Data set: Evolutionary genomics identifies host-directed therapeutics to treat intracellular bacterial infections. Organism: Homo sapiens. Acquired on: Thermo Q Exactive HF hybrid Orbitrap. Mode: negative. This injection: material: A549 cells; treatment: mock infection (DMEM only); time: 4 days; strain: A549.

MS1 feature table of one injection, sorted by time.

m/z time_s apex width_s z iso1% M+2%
256.083 765 4.2e5 2 - - -
551.034 765 4.2e5 1 - - -
456.973 765 4.0e5 2 - - -
687.010 765 3.8e5 1 - - -
672.994 765 3.4e5 1 - - -
230.049 765 3.1e5 2 - - -
606.964 765 3.1e5 1 - - -
286.112 765 2.8e5 2 1 17 -
223.020 765 2.6e5 2 - - -
494.971 765 2.5e5 2 - - -
403.022 765 2.5e5 1 - - -
262.021 765 2.4e5 3 - - -
262.976 765 2.3e5 2 - - -
221.004 765 2.3e5 2 - - -
403.001 765 2.2e5 1 - - -
471.009 765 2.1e5 1 - - -
442.957 765 2.1e5 2 - - -
576.974 765 2.1e5 2 - - -
389.006 765 2.1e5 1 - - -
302.089 765 2.0e5 2 - - -
272.096 765 1.9e5 2 - - -
321.018 765 1.7e5 1 - - -
605.006 765 7.4e5 2 - - -
470.988 765 4.6e5 2 - - -
388.985 765 4.0e5 2 - - -
552.992 765 3.5e5 1 - - -
374.969 765 3.1e5 2 - - -
620.978 765 3.1e5 2 - - -
351.084 765 2.9e5 2 1 20 -
413.004 765 2.0e5 2 - - -
485.005 765 1.7e5 2 - - -
350.936 765 2.0e5 3 - - -
268.933 765 1.9e5 3 - - -
